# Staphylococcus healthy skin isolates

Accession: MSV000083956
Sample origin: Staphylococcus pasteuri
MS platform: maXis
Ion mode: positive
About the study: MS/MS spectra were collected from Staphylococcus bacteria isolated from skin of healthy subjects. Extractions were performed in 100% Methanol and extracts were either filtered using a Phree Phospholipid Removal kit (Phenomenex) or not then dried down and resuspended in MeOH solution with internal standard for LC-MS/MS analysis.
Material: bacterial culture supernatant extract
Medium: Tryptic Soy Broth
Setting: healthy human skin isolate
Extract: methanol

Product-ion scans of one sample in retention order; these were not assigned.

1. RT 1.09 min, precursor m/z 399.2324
m/e	rel_int %
115.0844	1
130.0497	2
148.0581	2
158.0889	5
175.1194	9
188.0695	14
189.0699	3
197.1250	9
205.0944	13
235.0859	2
332.0952	1
332.1377	2
397.2124	2
399.2325	100

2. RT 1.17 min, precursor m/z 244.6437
m/e	rel_int %
86.0940	58
98.0568	50
104.0553	83
125.1056	44
129.1034	64
132.0965	47
146.0622	70
147.0724	47
147.1137	53
213.1577	50
214.1309	48
217.0790	46
226.1541	100
235.1190	71

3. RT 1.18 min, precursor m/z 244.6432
m/e	rel_int %
84.0825	49
86.0968	79
101.0378	46
104.0535	100
115.0852	62
129.0963	54
130.0882	60
146.0643	87
147.0805	60
147.1109	77
172.0719	53
217.1328	85
227.0989	50
227.1275	54

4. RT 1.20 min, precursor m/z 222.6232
m/e	rel_int %
84.0409	14
115.0853	24
117.0333	11
130.0481	100
163.1147	10
167.0341	10
171.1154	10
173.1252	45
175.0844	11
176.0644	10
185.1306	13
201.1185	16
205.0977	18
213.1551	9

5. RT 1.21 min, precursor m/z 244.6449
m/e	rel_int %
101.1122	38
104.0503	89
121.0607	35
147.0683	58
147.1103	53
155.1969	33
209.1275	29
211.1469	48
213.1413	34
217.0977	60
217.1269	100
226.1093	27
227.1246	27
240.0498	33

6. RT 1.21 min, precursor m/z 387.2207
m/e	rel_int %
116.0701	15
132.1043	17
147.0789	21
155.0800	21
173.1261	20
187.1033	32
199.1760	13
203.1002	100
205.0872	19
211.1017	18
272.1511	19
274.1256	36
385.2192	29
387.2189	64

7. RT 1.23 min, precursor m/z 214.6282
m/e	rel_int %
84.0451	19
84.0760	13
110.0728	9
115.0890	12
130.0483	100
131.0548	12
132.0558	12
147.0726	10
157.1369	19
166.1227	10
169.1286	11
177.1635	9
183.1462	9
185.1277	44

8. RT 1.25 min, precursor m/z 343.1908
m/e	rel_int %
102.0574	15
171.1108	23
173.0887	12
211.1085	16
244.1296	20
244.1624	11
245.1184	11
245.1373	13
262.1373	16
267.1279	12
284.1389	13
326.1369	14
341.2104	17
343.1919	100

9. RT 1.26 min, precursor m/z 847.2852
m/e	rel_int %
120.0787	12
244.1231	34
258.1053	15
259.1068	17
276.1194	17
282.1049	16
428.2599	14
442.2650	12
444.2488	14
474.1846	41
675.9817	14
749.3019	24
807.9932	72
847.2823	100

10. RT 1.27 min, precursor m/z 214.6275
m/e	rel_int %
84.0438	28
85.0440	12
115.0845	31
116.0678	12
127.0875	11
130.0498	100
173.1330	10
185.1096	10
185.1346	12
186.1296	12
187.1410	9
197.0894	11
197.1225	9
213.1233	17

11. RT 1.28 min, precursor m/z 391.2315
m/e	rel_int %
130.0862	10
230.1353	22
244.1247	17
244.1652	31
245.1476	15
274.1141	13
309.1814	28
357.2002	22
373.1620	12
375.2072	17
389.1490	10
389.1962	14
389.2390	15
391.2333	100

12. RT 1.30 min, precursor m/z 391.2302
m/e	rel_int %
187.1069	35
217.1314	45
230.1379	41
231.1649	51
244.1591	88
259.0896	34
309.1825	64
355.1876	37
357.2042	54
373.1943	43
375.2122	33
389.1830	46
389.2178	47
391.2247	100

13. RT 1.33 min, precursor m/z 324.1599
m/e	rel_int %
104.0573	27
156.0691	23
166.0625	37
166.0903	24
170.0589	28
183.1480	52
191.1222	23
196.0525	24
200.1207	34
207.1098	24
229.1434	67
272.1357	100
305.1187	23
311.1246	32

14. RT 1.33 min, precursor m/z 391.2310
m/e	rel_int %
128.1061	24
129.1008	18
230.1446	17
231.1617	17
244.1641	26
274.1190	26
276.1163	18
309.1721	19
355.1836	18
357.2053	34
375.2088	30
389.1829	27
389.2080	28
391.2296	100

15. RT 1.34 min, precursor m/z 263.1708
m/e	rel_int %
86.0980	28
99.0876	8
147.1119	8
157.1322	100
158.1323	10
185.1272	72
186.1316	11
187.1034	10
188.0614	8
195.1095	8
227.1132	14
244.1278	10
244.1626	67
245.1665	13

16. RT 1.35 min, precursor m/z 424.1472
m/e	rel_int %
84.0443	33
101.0641	22
120.0821	25
147.0757	83
181.0561	29
211.1106	23
223.1140	28
230.1481	22
241.0792	51
244.1303	100
259.0945	27
277.1171	21
305.1247	22
345.1523	36

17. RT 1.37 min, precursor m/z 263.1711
m/e	rel_int %
84.0831	6
86.0958	9
129.1016	7
130.0440	6
133.1004	6
147.1103	8
157.1315	100
158.1344	15
185.1300	42
187.1042	9
188.0722	9
195.1113	7
244.1611	72
245.0886	6

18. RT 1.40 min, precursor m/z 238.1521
m/e	rel_int %
108.0372	8
123.0920	6
147.1070	7
151.0765	6
158.0567	8
169.0946	10
175.1213	31
190.1078	8
192.1031	11
193.1020	8
193.1476	6
194.1346	7
210.1185	6
238.1540	100

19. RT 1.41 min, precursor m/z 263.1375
m/e	rel_int %
86.0973	6
126.0527	4
129.1012	5
147.1095	7
157.1308	44
158.1384	7
168.0860	4
185.1260	36
187.1060	5
188.0712	8
196.0816	4
244.1605	32
245.0899	4
263.1354	100

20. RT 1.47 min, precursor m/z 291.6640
m/e	rel_int %
120.0736	35
129.1052	51
171.1132	35
215.1072	35
215.1416	38
219.1465	71
240.1330	46
244.1231	44
245.1606	42
247.1014	100
247.1519	79
251.1488	36
283.1539	37
290.1458	42

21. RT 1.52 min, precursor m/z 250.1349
m/e	rel_int %
102.0558	15
104.0504	18
110.0721	13
120.0810	100
129.0929	11
156.0464	14
156.0706	28
157.0706	13
163.1265	10
183.1451	11
219.1442	79
223.1554	13
235.1211	20
250.1383	23

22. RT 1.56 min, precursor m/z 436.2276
m/e	rel_int %
110.0681	6
136.0738	6
147.0734	5
203.1007	76
204.0914	5
207.1081	4
227.0990	6
230.1175	8
235.1080	6
244.0650	7
244.1283	100
245.1286	14
428.2519	13
436.2248	7

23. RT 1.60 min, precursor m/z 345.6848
m/e	rel_int %
86.0967	74
129.0996	12
147.1116	18
173.1258	56
185.0500	12
187.1425	77
201.1207	23
215.1375	100
227.0999	14
229.1188	23
244.1269	22
245.1135	13
262.1388	89
345.6862	37

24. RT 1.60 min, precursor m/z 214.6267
m/e	rel_int %
84.0428	22
102.0577	8
115.0687	9
115.0835	21
130.0491	100
131.0541	15
153.0983	6
157.1311	33
166.1246	19
168.1019	6
185.1241	32
199.1031	10
206.1112	6
213.1217	12

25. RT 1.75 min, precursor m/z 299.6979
m/e	rel_int %
84.0786	28
86.0927	27
110.0717	24
129.1021	47
156.0715	29
157.1353	31
199.1784	58
200.1809	37
201.1209	32
244.1672	100
254.1609	26
258.1465	31
298.1122	27
298.1283	25

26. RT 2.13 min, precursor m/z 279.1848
m/e	rel_int %
84.0785	4
86.0906	3
116.0703	100
117.0722	5
129.1040	16
156.0829	2
201.1192	2
212.1353	6
213.1536	5
229.1499	3
230.1491	20
233.0979	2
256.1653	8
263.1717	3

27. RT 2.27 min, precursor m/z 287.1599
m/e	rel_int %
110.0694	4
116.0354	3
116.0703	100
117.0730	7
120.0789	10
155.0823	5
156.0945	2
169.1068	6
170.0641	2
186.1328	11
187.1435	2
197.1013	9
214.1297	41
218.1318	2

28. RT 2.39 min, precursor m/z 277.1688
m/e	rel_int %
86.0960	16
98.0580	8
130.0485	46
131.0537	9
147.0758	44
169.1287	19
183.1500	23
197.1238	17
198.1213	9
211.1400	100
226.1187	9
227.0999	33
228.1058	11
244.1289	53

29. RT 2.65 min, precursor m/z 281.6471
m/e	rel_int %
86.0955	100
104.0510	23
110.0686	41
130.0638	23
132.0986	28
166.1079	24
175.1054	82
185.0919	35
186.0930	42
203.1013	55
229.1273	34
229.1553	70
246.1394	74
272.1070	23

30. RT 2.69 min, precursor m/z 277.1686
m/e	rel_int %
86.0968	100
132.1002	8
167.0835	24
183.1490	41
184.1089	29
195.0726	26
211.1437	17
212.0977	36
213.1064	13
229.0978	8
229.1505	52
239.1398	11
254.1632	8
264.1366	12
